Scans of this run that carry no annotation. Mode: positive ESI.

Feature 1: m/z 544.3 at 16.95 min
52.9(5) 63.0(5) 97.7(5) 112.7(5) 113.8(4) 151.4(5) 179.9(5) 211.8(45) 211.8(100) 225.2(5) 245.9(5) 253.8(5) 303.5(18) 544.5(22)

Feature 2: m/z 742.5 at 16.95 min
63.2(3) 71.5(3) 139.0(3) 211.9(11) 211.9(13) 211.9(12) 212.0(56) 212.0(20) 225.3(3) 303.5(10) 510.8(4) 528.8(65) 546.8(100) 626.8(3)

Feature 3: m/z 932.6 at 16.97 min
69.0(6) 74.7(6) 94.2(6) 184.6(6) 211.9(23) 211.9(39) 211.9(36) 211.9(100) 212.0(82) 268.4(6) 303.5(15) 540.8(23) 638.7(13) 798.6(6)

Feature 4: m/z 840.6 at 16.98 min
70.8(3) 107.1(2) 184.1(4) 211.9(2) 303.5(4) 528.8(17) 546.8(100) 603.3(2) 608.7(3) 626.8(8) 628.2(2) 644.8(21) 711.7(4) 711.8(5)

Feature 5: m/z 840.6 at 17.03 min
81.5(3) 184.1(4) 211.9(4) 211.9(5) 211.9(14) 211.9(47) 212.0(28) 355.6(3) 528.8(21) 546.8(100) 608.7(4) 626.8(11) 644.8(27) 781.5(4)

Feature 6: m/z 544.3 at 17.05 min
60.6(6) 69.5(6) 71.4(5) 71.5(6) 77.9(7) 78.0(6) 134.5(6) 154.2(7) 211.9(23) 211.9(40) 211.9(100) 212.0(81) 324.8(6) 383.1(5)

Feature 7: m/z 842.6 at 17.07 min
68.5(6) 71.4(5) 114.1(6) 211.9(5) 211.9(32) 211.9(33) 211.9(53) 212.0(100) 212.0(21) 252.3(5) 303.9(5) 658.4(5) 680.6(5) 745.0(5)

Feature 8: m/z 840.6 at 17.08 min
65.2(3) 230.1(3) 272.0(3) 303.5(7) 329.6(3) 528.8(22) 546.8(100) 550.6(3) 596.6(3) 626.8(7) 644.8(30) 712.8(8) 781.5(4) 833.0(3)

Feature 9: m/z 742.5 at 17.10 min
60.0(4) 70.6(4) 72.2(4) 76.2(4) 234.2(4) 277.1(4) 303.5(16) 386.4(5) 461.1(5) 496.1(4) 528.8(54) 546.8(100) 658.2(5) 712.9(15)

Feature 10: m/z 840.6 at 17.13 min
74.4(4) 180.8(4) 184.1(5) 232.0(4) 290.9(4) 528.8(18) 540.8(4) 546.8(100) 608.7(4) 626.8(7) 644.8(20) 712.7(5) 712.8(6) 781.5(4)

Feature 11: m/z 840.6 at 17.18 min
77.2(4) 78.2(4) 80.6(4) 184.1(5) 303.5(17) 305.4(4) 528.8(17) 546.8(100) 626.8(12) 644.8(25) 676.6(4) 712.9(4) 713.0(10) 756.5(4)

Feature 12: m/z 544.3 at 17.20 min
50.0(4) 50.3(4) 63.5(4) 70.8(4) 77.3(4) 84.6(5) 93.8(4) 97.8(5) 110.4(4) 123.3(4) 211.5(4) 211.8(27) 211.8(100) 303.5(18)

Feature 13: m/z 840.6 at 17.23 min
72.4(4) 77.2(4) 101.3(4) 162.3(4) 184.1(5) 303.5(14) 528.8(24) 546.8(100) 606.5(4) 626.8(7) 644.8(22) 668.6(4) 711.8(5) 711.9(6)

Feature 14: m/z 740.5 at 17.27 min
109.1(10) 265.3(18) 303.5(31) 315.2(82) 465.4(37) 466.4(93) 467.4(100) 468.4(66) 469.4(69) 494.4(23) 495.4(23) 550.5(44) 551.5(92) 712.6(15)

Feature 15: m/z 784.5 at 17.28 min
89.6(6) 184.1(30) 208.0(38) 211.9(7) 211.9(100) 211.9(32) 211.9(37) 212.0(51) 212.0(37) 212.0(20) 212.0(6) 229.9(7) 303.5(23) 756.3(6)

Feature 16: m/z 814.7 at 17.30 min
184.1(100) 185.1(11) 196.0(1) 211.9(1) 211.9(7) 211.9(22) 211.9(6) 211.9(6) 211.9(6) 212.0(6) 212.0(3) 459.3(1) 465.0(1) 814.6(2)

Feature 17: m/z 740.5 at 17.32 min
211.9(41) 211.9(100) 211.9(29) 212.0(29) 212.0(26) 315.2(26) 465.4(37) 466.4(74) 467.4(97) 468.4(60) 469.4(55) 495.4(27) 550.5(38) 551.5(81)

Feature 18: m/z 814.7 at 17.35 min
184.1(100) 185.1(10) 211.7(6) 211.7(25) 303.5(3) 782.0(1)

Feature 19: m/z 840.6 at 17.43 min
65.6(5) 111.6(5) 184.1(7) 211.9(26) 211.9(99) 211.9(18) 211.9(19) 211.9(18) 212.0(22) 212.0(9) 528.8(10) 546.8(100) 578.2(5) 644.8(17)

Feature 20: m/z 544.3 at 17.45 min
56.2(4) 109.4(4) 126.9(5) 147.3(4) 174.0(4) 199.2(4) 211.9(100) 211.9(13) 211.9(16) 211.9(23) 212.0(19) 212.0(8) 370.7(5) 385.6(4)

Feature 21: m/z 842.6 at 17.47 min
185.1(5) 211.9(100) 211.9(40) 211.9(29) 211.9(30) 212.0(30) 212.0(18) 212.0(11) 214.4(5) 238.3(6) 352.0(6) 366.2(6) 564.0(6) 755.4(6)

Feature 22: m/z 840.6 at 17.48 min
62.5(4) 70.7(4) 175.4(4) 234.6(3) 303.5(19) 317.6(4) 528.8(20) 546.8(100) 580.8(4) 608.7(6) 626.8(8) 644.8(24) 712.8(16) 763.7(4)

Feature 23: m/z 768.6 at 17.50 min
63.0(5) 97.5(5) 111.9(5) 200.9(6) 211.9(100) 211.9(24) 211.9(31) 211.9(35) 212.0(31) 212.0(19) 303.5(10) 471.9(6) 545.1(5) 704.8(5)

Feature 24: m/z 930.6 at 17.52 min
65.6(6) 65.8(7) 124.8(6) 126.5(6) 201.6(6) 202.6(6) 211.9(6) 211.9(26) 211.9(100) 211.9(25) 211.9(50) 212.0(52) 212.0(31) 590.2(6)

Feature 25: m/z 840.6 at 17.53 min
59.8(4) 62.4(3) 65.1(3) 70.6(3) 77.1(3) 303.5(9) 353.1(3) 528.8(23) 546.8(100) 626.8(14) 627.6(3) 644.8(28) 712.8(13) 781.5(4)

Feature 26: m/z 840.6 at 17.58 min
70.5(2) 99.5(2) 112.4(2) 184.1(4) 231.5(3) 347.2(2) 409.6(3) 528.8(19) 546.8(100) 558.5(3) 608.7(3) 626.8(6) 644.8(25) 712.9(11)

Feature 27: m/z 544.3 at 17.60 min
50.7(5) 54.2(5) 60.6(5) 63.7(6) 66.1(5) 66.7(5) 118.4(5) 121.4(6) 165.0(5) 211.8(100) 211.8(45) 303.5(15) 368.5(6) 460.6(6)

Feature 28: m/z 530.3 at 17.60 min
73.0(8) 133.1(16) 211.9(7) 211.9(20) 212.0(100) 212.0(21) 257.2(7) 291.2(8) 313.3(6) 356.5(5) 359.2(24) 485.3(8) 495.4(25) 530.4(21)

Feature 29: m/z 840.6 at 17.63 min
64.9(3) 184.1(3) 246.1(3) 291.2(3) 369.6(3) 385.6(3) 423.3(3) 528.8(21) 546.8(100) 608.7(5) 626.8(4) 644.8(18) 712.4(5) 781.5(3)

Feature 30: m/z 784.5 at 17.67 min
68.7(5) 71.6(5) 72.3(5) 112.2(5) 157.2(5) 183.9(5) 184.1(20) 208.0(20) 211.9(5) 211.9(22) 211.9(26) 211.9(100) 212.0(34) 303.5(10)

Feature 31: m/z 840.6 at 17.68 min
62.5(3) 64.1(2) 80.7(3) 121.7(3) 153.1(2) 207.2(2) 293.0(2) 528.8(20) 546.8(100) 626.8(11) 644.8(33) 660.9(3) 712.6(12) 781.5(3)

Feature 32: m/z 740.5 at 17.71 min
54.3(7) 65.9(7) 74.7(7) 84.5(7) 211.9(13) 211.9(78) 211.9(37) 211.9(100) 212.0(71) 212.0(13) 458.4(7) 486.6(7) 503.5(8) 573.4(7)

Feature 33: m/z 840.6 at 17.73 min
65.2(3) 73.7(4) 77.8(3) 83.2(4) 102.1(3) 108.0(4) 127.0(3) 161.4(3) 528.8(19) 546.8(100) 626.8(17) 644.8(26) 712.6(13) 781.5(4)

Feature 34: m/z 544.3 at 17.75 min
63.0(4) 95.7(5) 96.3(5) 108.4(4) 179.2(5) 211.8(100) 211.8(38) 280.3(5) 303.5(13) 323.4(5) 353.2(4) 450.0(5) 469.0(7)

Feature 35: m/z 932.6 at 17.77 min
66.8(7) 89.3(6) 211.9(100) 211.9(57) 211.9(31) 211.9(33) 212.0(29) 212.0(23) 212.0(10) 338.3(31) 373.8(7) 406.0(7) 540.8(7) 689.9(6)

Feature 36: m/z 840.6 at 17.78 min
80.5(7) 189.6(7) 301.0(7) 303.5(22) 331.4(7) 372.6(7) 431.0(7) 485.4(7) 528.8(27) 546.8(100) 566.0(7) 626.8(8) 644.8(15) 712.2(29)

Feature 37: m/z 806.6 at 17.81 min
63.2(4) 65.8(4) 71.5(4) 78.0(4) 89.5(4) 120.9(5) 164.9(37) 211.9(13) 211.9(100) 211.9(8) 211.9(11) 212.0(14) 212.0(6) 212.0(6)

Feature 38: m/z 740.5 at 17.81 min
68.0(6) 89.0(6) 142.9(100) 145.0(30) 170.2(6) 283.3(6) 322.3(6) 341.7(6) 423.3(6) 513.5(6) 532.3(5) 657.7(6) 679.6(6) 712.8(19)

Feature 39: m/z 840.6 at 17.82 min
184.1(18) 211.9(5) 211.9(100) 211.9(13) 211.9(15) 211.9(16) 211.9(8) 212.0(8) 212.0(4) 495.0(4) 528.8(8) 546.8(39) 644.8(5) 781.5(5)

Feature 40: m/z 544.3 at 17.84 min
65.8(5) 74.5(5) 91.0(5) 96.0(5) 211.9(6) 211.9(34) 211.9(100) 211.9(13) 211.9(10) 212.0(10) 212.0(9) 212.0(6) 372.1(5) 507.6(5)

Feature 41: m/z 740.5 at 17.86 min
71.8(6) 91.2(7) 103.2(6) 127.4(6) 134.0(6) 139.4(6) 142.9(100) 145.0(13) 216.8(6) 326.9(6) 423.3(9) 535.2(6) 586.1(6) 713.0(24)

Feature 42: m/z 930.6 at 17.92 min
78.0(5) 93.9(5) 211.9(100) 211.9(33) 211.9(20) 211.9(18) 211.9(16) 212.0(14) 212.0(8) 303.5(16) 506.8(5) 656.3(5) 756.4(6) 810.7(15)

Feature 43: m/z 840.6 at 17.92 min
65.0(6) 74.1(6) 82.2(6) 86.6(6) 106.7(6) 143.7(6) 151.2(6) 184.1(61) 528.8(24) 546.8(100) 644.8(26) 712.7(9) 712.8(12) 781.5(6)

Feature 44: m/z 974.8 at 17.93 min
68.6(6) 80.4(5) 211.9(70) 211.9(100) 211.9(29) 211.9(21) 211.9(22) 212.0(17) 212.0(11) 212.0(8) 262.1(6) 625.6(6) 706.3(6) 717.9(6)

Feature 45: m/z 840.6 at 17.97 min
58.5(4) 134.7(4) 184.1(49) 354.6(4) 474.1(5) 522.3(4) 528.8(22) 546.8(100) 608.7(5) 626.8(15) 644.8(24) 712.9(14) 744.4(4) 781.5(5)

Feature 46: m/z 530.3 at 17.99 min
133.1(9) 165.1(7) 211.9(100) 211.9(15) 211.9(24) 211.9(28) 212.0(23) 212.0(18) 257.2(7) 313.3(12) 359.2(39) 485.3(17) 495.4(35) 530.4(21)

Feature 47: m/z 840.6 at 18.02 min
63.7(3) 65.1(3) 77.0(3) 110.4(3) 138.8(3) 184.1(43) 185.1(4) 528.8(23) 546.8(100) 608.7(3) 626.8(10) 644.8(31) 688.0(3) 711.7(12)

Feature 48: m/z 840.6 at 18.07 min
65.3(3) 67.9(4) 68.0(3) 82.5(4) 184.1(46) 185.1(4) 294.1(4) 303.5(13) 507.4(4) 528.8(22) 546.8(100) 626.8(12) 644.8(31) 712.6(10)

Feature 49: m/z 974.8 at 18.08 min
70.8(2) 121.0(4) 257.1(2) 400.2(100) 416.9(2) 428.3(39) 547.5(3) 569.5(19) 575.5(14) 597.5(42) 667.4(27) 695.5(66) 712.6(4) 974.7(25)

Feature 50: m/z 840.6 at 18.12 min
62.3(3) 67.9(3) 118.5(3) 184.1(43) 200.9(3) 309.9(4) 500.5(3) 528.8(22) 546.8(100) 594.7(4) 608.7(4) 626.8(6) 644.8(23) 712.6(11)

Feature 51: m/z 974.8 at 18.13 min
121.0(7) 302.2(2) 400.2(100) 428.3(36) 547.5(4) 569.5(15) 575.5(14) 597.5(47) 667.4(24) 695.5(64) 712.0(2) 974.7(29)

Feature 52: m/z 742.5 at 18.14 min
81.1(6) 211.9(7) 211.9(38) 211.9(17) 211.9(35) 212.0(36) 212.0(9) 212.0(3) 327.3(7) 510.8(5) 524.8(4) 528.8(74) 546.8(100) 608.7(5)

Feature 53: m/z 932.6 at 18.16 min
65.9(7) 70.2(7) 211.9(9) 211.9(38) 211.9(100) 211.9(41) 211.9(73) 212.0(67) 212.0(22) 215.6(7) 303.5(18) 313.2(8) 540.8(13) 871.2(7)

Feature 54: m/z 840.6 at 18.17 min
97.5(3) 112.4(3) 133.6(3) 184.1(29) 254.0(3) 298.5(3) 528.8(20) 546.8(100) 589.4(3) 626.8(11) 627.2(3) 644.8(27) 712.4(9) 781.5(3)

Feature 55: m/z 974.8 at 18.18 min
121.0(7) 302.2(2) 303.5(2) 400.2(100) 428.3(34) 547.5(5) 569.5(14) 575.5(13) 597.5(42) 667.4(23) 695.5(62) 711.6(2) 974.7(25)

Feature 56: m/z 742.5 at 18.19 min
161.1(3) 174.6(3) 306.7(3) 352.4(3) 361.1(3) 426.8(4) 528.8(64) 546.8(100) 608.7(3) 644.8(3) 712.9(11) 742.5(3)

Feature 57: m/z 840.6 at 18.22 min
95.2(3) 184.1(25) 211.9(29) 211.9(17) 211.9(35) 212.0(32) 212.0(8) 212.0(4) 332.4(3) 528.8(22) 546.8(100) 608.7(3) 626.8(13) 644.8(26)

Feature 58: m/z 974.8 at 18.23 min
121.0(7) 302.2(1) 303.5(4) 400.2(100) 428.3(35) 547.5(5) 569.5(14) 575.5(12) 597.5(43) 667.4(23) 695.5(63) 712.7(4) 974.7(26)

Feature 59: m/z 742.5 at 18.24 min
60.5(3) 65.1(3) 67.9(3) 86.2(3) 274.9(3) 453.9(3) 510.8(10) 528.7(3) 528.8(66) 546.8(100) 608.7(4) 626.8(4) 712.9(11) 713.4(3)

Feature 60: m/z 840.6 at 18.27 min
65.1(3) 82.3(3) 143.0(2) 184.1(19) 303.5(13) 528.8(23) 546.8(100) 546.8(4) 626.8(10) 644.8(21) 712.8(5) 722.0(3) 737.6(3) 791.2(3)

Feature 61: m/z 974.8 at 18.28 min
121.0(4) 303.5(5) 400.2(100) 428.3(31) 547.5(7) 569.5(17) 575.5(17) 597.5(44) 667.4(24) 695.5(64) 713.2(3) 713.3(3) 734.3(3) 974.7(24)

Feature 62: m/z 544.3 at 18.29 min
50.9(6) 70.8(7) 73.9(6) 88.5(6) 141.3(6) 168.7(6) 211.8(87) 211.8(100) 256.4(6) 260.0(6) 264.0(6) 303.5(27) 412.9(6) 513.7(6)

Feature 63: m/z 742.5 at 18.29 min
67.7(3) 70.7(3) 162.0(3) 210.9(3) 275.2(3) 303.5(7) 336.3(3) 481.8(3) 510.8(3) 528.8(69) 546.8(100) 608.7(3) 626.8(3) 712.9(10)

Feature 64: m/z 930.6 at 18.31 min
71.4(6) 141.3(7) 176.2(6) 211.9(8) 211.9(41) 211.9(85) 212.0(100) 239.5(6) 378.9(6) 419.9(7) 457.7(6) 460.7(7) 790.5(6) 898.1(7)

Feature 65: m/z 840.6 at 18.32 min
62.7(3) 65.3(2) 94.8(2) 162.4(2) 178.7(2) 184.1(13) 308.2(2) 341.3(2) 528.8(18) 546.8(100) 608.7(3) 626.8(11) 644.8(22) 712.8(9)

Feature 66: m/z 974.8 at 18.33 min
211.9(6) 211.9(7) 211.9(14) 211.9(18) 211.9(71) 400.2(100) 428.3(31) 550.5(5) 569.5(18) 575.5(17) 597.5(42) 667.4(15) 695.5(69) 974.7(26)

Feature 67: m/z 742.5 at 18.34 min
65.1(3) 77.2(3) 80.1(3) 93.0(3) 177.1(3) 303.5(11) 510.8(4) 528.8(58) 546.8(100) 586.6(4) 624.5(3) 644.8(4) 712.9(5) 712.9(4)

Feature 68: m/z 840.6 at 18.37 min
67.8(3) 184.1(12) 231.3(3) 303.5(8) 367.4(3) 383.3(3) 470.0(3) 528.8(24) 546.8(100) 608.7(3) 626.8(12) 644.8(31) 712.9(9) 831.7(3)

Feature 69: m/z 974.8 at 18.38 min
303.5(21) 326.3(5) 400.2(100) 408.9(4) 428.3(29) 547.5(6) 569.5(13) 575.5(13) 597.5(49) 614.2(5) 667.4(26) 695.5(75) 712.7(16) 974.7(24)

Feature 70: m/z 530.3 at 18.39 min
73.0(6) 74.5(5) 95.5(5) 133.1(10) 211.9(9) 211.9(100) 212.0(36) 257.2(7) 291.2(9) 303.5(8) 359.2(28) 485.3(9) 495.4(17) 530.4(29)

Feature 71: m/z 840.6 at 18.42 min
73.8(3) 77.1(2) 184.1(15) 303.5(7) 528.8(20) 546.8(100) 590.9(3) 608.7(4) 616.5(2) 626.8(12) 644.8(27) 712.1(5) 712.1(4) 753.9(3)

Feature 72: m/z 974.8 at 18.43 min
85.0(5) 182.2(5) 251.3(5) 400.2(100) 428.3(36) 506.4(6) 569.5(7) 575.5(7) 597.5(55) 667.4(19) 695.5(68) 713.1(11) 713.2(9) 974.7(27)

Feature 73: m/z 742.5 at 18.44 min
56.4(2) 103.7(2) 255.2(2) 301.1(2) 303.5(11) 426.8(3) 506.3(2) 510.8(4) 528.8(66) 546.8(100) 582.8(2) 608.7(5) 712.9(8) 731.4(2)

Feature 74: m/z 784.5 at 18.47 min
65.6(6) 65.7(7) 68.5(7) 68.5(7) 78.3(6) 109.4(7) 184.1(12) 208.0(12) 211.9(7) 211.9(20) 211.9(80) 212.0(100) 303.5(18) 524.3(6)

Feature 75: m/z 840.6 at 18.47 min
60.1(3) 67.7(3) 169.1(3) 184.1(10) 191.3(3) 309.9(3) 365.9(3) 528.8(22) 546.8(100) 626.8(12) 632.1(3) 644.8(29) 712.6(5) 715.9(3)

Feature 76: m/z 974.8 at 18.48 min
121.0(7) 303.5(25) 400.2(100) 428.3(34) 549.5(13) 569.5(12) 575.5(8) 576.6(6) 597.5(40) 667.4(30) 695.5(64) 712.6(12) 712.7(7) 974.7(31)

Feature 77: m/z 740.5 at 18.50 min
61.2(4) 65.8(5) 67.2(4) 77.8(4) 123.8(4) 209.3(4) 211.9(5) 211.9(18) 211.9(100) 212.0(36) 247.1(4) 259.6(5) 269.6(4) 303.5(14)

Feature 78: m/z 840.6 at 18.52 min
61.3(2) 83.3(2) 88.7(2) 125.6(2) 178.8(2) 183.7(2) 184.1(9) 255.1(2) 528.8(21) 546.8(100) 608.7(3) 626.8(13) 644.8(26) 712.1(8)

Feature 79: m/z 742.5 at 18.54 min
65.7(3) 80.2(3) 211.9(10) 211.9(13) 212.0(54) 212.0(16) 274.8(3) 303.5(7) 510.8(4) 528.8(63) 546.8(100) 608.7(5) 626.8(4) 735.9(3)

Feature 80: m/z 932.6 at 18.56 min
65.8(5) 77.9(5) 135.9(5) 211.9(18) 211.9(22) 212.0(100) 212.0(20) 253.7(5) 262.9(6) 303.5(9) 380.1(5) 540.8(22) 638.8(7) 932.6(6)

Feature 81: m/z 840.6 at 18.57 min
65.2(3) 69.6(3) 70.8(3) 108.3(2) 109.8(2) 178.9(3) 184.1(4) 276.6(3) 528.8(22) 546.8(100) 608.7(5) 626.8(5) 644.8(25) 711.9(5)

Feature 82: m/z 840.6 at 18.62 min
62.3(2) 120.1(2) 211.9(13) 211.9(12) 211.9(46) 212.0(22) 303.5(10) 376.7(2) 528.8(14) 546.8(100) 608.7(5) 626.8(13) 644.8(24) 779.8(3)

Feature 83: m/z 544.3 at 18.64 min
65.8(5) 129.9(6) 186.8(7) 201.7(5) 211.9(26) 211.9(32) 211.9(29) 211.9(100) 212.0(63) 264.3(5) 301.9(6) 318.2(6) 397.9(5) 463.8(6)

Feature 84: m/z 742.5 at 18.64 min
65.2(3) 155.2(3) 223.8(3) 290.9(3) 303.5(5) 306.6(3) 510.8(4) 528.8(73) 546.7(3) 546.8(100) 608.7(5) 626.8(4) 644.8(3) 712.9(10)

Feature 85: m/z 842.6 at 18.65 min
58.9(5) 65.6(5) 169.4(5) 211.9(29) 211.9(27) 211.9(30) 212.0(100) 212.0(21) 237.5(6) 256.3(5) 303.5(11) 396.4(5) 437.7(5) 440.1(6)

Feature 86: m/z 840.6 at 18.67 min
60.1(2) 66.8(2) 86.4(2) 103.7(2) 154.9(2) 176.0(3) 184.1(4) 196.6(2) 305.5(2) 528.8(21) 546.8(100) 626.8(12) 644.8(31) 712.8(11)

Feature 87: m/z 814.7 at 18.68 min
184.1(100) 185.1(11) 211.7(12)

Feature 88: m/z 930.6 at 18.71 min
68.6(6) 71.3(6) 71.5(6) 94.6(6) 211.9(31) 211.9(38) 211.9(34) 211.9(100) 212.0(84) 246.4(6) 423.0(6) 464.7(6) 746.0(6) 891.3(7)

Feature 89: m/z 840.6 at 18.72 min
80.8(2) 83.1(2) 184.1(4) 332.7(2) 357.5(2) 392.9(2) 488.3(2) 524.8(2) 528.8(20) 546.8(100) 608.7(3) 626.8(14) 644.8(27) 712.8(7)

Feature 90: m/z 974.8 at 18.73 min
71.5(5) 71.6(6) 72.8(5) 79.3(5) 97.1(5) 107.4(5) 136.8(5) 211.9(30) 211.9(63) 212.0(100) 264.1(6) 550.6(6) 597.5(6) 658.1(5)

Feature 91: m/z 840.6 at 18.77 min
67.9(3) 120.4(3) 178.6(2) 184.1(3) 528.8(18) 546.8(100) 583.7(2) 597.1(3) 597.6(2) 608.7(3) 626.8(13) 644.8(23) 713.0(7) 840.7(3)

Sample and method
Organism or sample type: Saccharomyces cerevisiae
Mass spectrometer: Q Exactive
Study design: Targeted lipidomics validation of LipidCreator transition lists in a yeast lipid matrix. Target lipids were spiked into Saccharomyces cerevisiae extract alongside decoy lipids to assess true and false identifications. No experimental group comparison is designed.
Method: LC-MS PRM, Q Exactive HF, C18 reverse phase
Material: yeast lipid extract spiked with target lipid standards
Data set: MetaboLights MTBLS1376 - GNPS LipidCreator workbench to probe the lipidomic landscape - Targeted lipidomics analysis of S. cerevisiae to determine true and false identification
Repository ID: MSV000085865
